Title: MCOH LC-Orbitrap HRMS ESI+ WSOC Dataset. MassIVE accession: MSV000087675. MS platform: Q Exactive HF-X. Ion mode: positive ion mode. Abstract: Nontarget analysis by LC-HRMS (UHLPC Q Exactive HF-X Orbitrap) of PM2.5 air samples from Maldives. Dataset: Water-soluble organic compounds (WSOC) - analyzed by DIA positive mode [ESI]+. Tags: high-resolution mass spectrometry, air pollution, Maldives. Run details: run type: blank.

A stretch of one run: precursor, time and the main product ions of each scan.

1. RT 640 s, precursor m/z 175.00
* 67.0543 -> 999
* 109.1011 -> 490
* 81.0771 -> 204
* 55.0545 -> 202
* 138.9926 -> 160
* 95.0897 -> 151
* 118.0861 -> 150
* 62.9291 -> 142
* 91.0593 -> 129
* 83.0929 -> 125
* 65.0386 -> 80
* 93.0740 -> 76
* 69.0699 -> 75
* 59.0493 -> 75
* 58.0653 -> 72
* 79.0589 -> 71
* 140.9907 -> 69
* 63.9287 -> 68

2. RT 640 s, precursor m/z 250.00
* 59.0606 -> 999
* 113.0344 -> 187
* 244.0925 -> 181
* 69.9923 -> 144
* 200.0663 -> 121
* 182.0558 -> 89
* 70.0287 -> 62
* 91.0593 -> 47
* 224.1503 -> 31
* 93.0740 -> 26
* 65.0387 -> 26
* 79.0589 -> 22
* 95.0534 -> 22
* 121.0647 -> 21
* 60.0639 -> 19
* 245.0962 -> 18
* 89.0657 -> 18
* 63.9287 -> 18

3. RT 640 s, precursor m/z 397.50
* 59.0606 -> 999
* 133.0857 -> 206
* 89.0657 -> 199
* 73.0283 -> 116
* 102.0936 -> 103
* 177.1119 -> 87
* 87.0499 -> 65
* 103.0776 -> 46
* 376.2325 -> 43
* 79.0589 -> 41
* 149.0232 -> 40
* 91.0593 -> 38
* 55.0545 -> 38
* 81.0772 -> 35
* 101.0620 -> 34
* 84.0874 -> 32
* 67.0543 -> 30
* 244.0925 -> 27

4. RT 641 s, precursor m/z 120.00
* 60.0445 -> 999
* 58.0653 -> 808
* 59.0731 -> 639
* 67.0543 -> 540
* 118.0861 -> 483
* 55.0545 -> 319
* 91.0593 -> 277
* 79.0589 -> 249
* 100.0789 -> 204
* 81.0771 -> 193
* 65.0386 -> 141
* 69.0699 -> 131
* 59.0605 -> 125
* 62.9291 -> 116
* 58.0289 -> 102
* 95.0533 -> 89
* 53.0388 -> 85
* 112.0993 -> 84

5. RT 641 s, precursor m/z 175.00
* 67.0542 -> 999
* 109.1010 -> 513
* 138.9925 -> 262
* 62.9291 -> 225
* 55.0545 -> 215
* 81.0771 -> 193
* 118.0861 -> 157
* 95.0897 -> 147
* 83.0929 -> 134
* 91.0593 -> 132
* 140.9907 -> 131
* 64.9273 -> 112
* 59.0493 -> 79
* 63.9287 -> 78
* 65.0386 -> 77
* 93.0740 -> 71
* 69.0698 -> 71
* 58.0653 -> 69

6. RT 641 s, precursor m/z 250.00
* 59.0605 -> 999
* 113.0344 -> 201
* 244.0924 -> 188
* 69.9923 -> 148
* 200.0663 -> 122
* 182.0558 -> 99
* 70.0287 -> 67
* 91.0593 -> 47
* 224.1502 -> 44
* 93.0740 -> 32
* 79.0589 -> 26
* 65.0387 -> 22
* 95.0533 -> 22
* 60.0639 -> 22
* 63.9287 -> 19
* 165.0545 -> 19
* 245.0959 -> 19
* 115.0542 -> 18

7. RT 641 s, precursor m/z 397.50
* 59.0606 -> 999
* 133.0858 -> 255
* 89.0657 -> 229
* 73.0284 -> 161
* 177.1120 -> 117
* 102.0936 -> 106
* 87.0499 -> 59
* 376.2325 -> 42
* 103.0776 -> 42
* 91.0594 -> 40
* 149.0233 -> 38
* 79.0589 -> 37
* 101.0620 -> 35
* 55.0545 -> 34
* 81.0772 -> 33
* 84.0874 -> 29
* 244.0926 -> 29
* 67.0543 -> 29

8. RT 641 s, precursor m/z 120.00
* 60.0445 -> 999
* 58.0653 -> 738
* 59.0731 -> 548
* 67.0543 -> 497
* 118.0861 -> 487
* 55.0545 -> 306
* 91.0593 -> 258
* 79.0589 -> 250
* 81.0772 -> 220
* 100.0790 -> 216
* 65.0387 -> 138
* 69.0699 -> 132
* 59.0606 -> 120
* 58.0289 -> 102
* 62.9292 -> 100
* 59.0493 -> 94
* 53.0389 -> 93
* 95.0534 -> 89

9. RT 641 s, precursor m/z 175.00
* 67.0543 -> 999
* 109.1011 -> 527
* 55.0545 -> 199
* 81.0771 -> 189
* 62.9291 -> 182
* 138.9925 -> 168
* 118.0861 -> 134
* 95.0897 -> 133
* 83.0929 -> 131
* 91.0593 -> 123
* 64.9273 -> 92
* 65.0386 -> 85
* 59.0493 -> 81
* 140.9907 -> 74
* 63.9287 -> 73
* 79.0589 -> 67
* 93.0740 -> 67
* 58.0653 -> 63

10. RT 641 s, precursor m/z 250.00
* 59.0605 -> 999
* 113.0344 -> 203
* 244.0924 -> 190
* 69.9923 -> 153
* 200.0662 -> 128
* 182.0558 -> 95
* 70.0287 -> 69
* 224.1502 -> 57
* 91.0593 -> 48
* 93.0740 -> 31
* 65.0386 -> 27
* 79.0589 -> 24
* 95.0534 -> 23
* 63.9287 -> 20
* 115.0541 -> 20
* 89.0656 -> 20
* 62.9291 -> 20
* 60.0639 -> 19

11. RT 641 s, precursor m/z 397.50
* 59.0605 -> 999
* 133.0857 -> 269
* 89.0656 -> 252
* 73.0283 -> 181
* 177.1119 -> 120
* 102.0936 -> 111
* 87.0499 -> 56
* 91.0593 -> 45
* 376.2323 -> 43
* 79.0589 -> 38
* 81.0771 -> 37
* 84.0873 -> 36
* 149.0232 -> 35
* 101.0619 -> 35
* 55.0545 -> 35
* 67.0543 -> 32
* 103.0776 -> 31
* 71.0855 -> 29

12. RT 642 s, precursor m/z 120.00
* 60.0445 -> 999
* 58.0653 -> 790
* 59.0731 -> 635
* 67.0543 -> 514
* 118.0861 -> 490
* 55.0545 -> 312
* 91.0593 -> 261
* 79.0589 -> 230
* 81.0772 -> 193
* 100.0790 -> 190
* 65.0387 -> 140
* 59.0606 -> 128
* 62.9292 -> 123
* 69.0699 -> 120
* 59.0493 -> 119
* 53.0389 -> 91
* 95.0534 -> 91
* 58.0289 -> 89
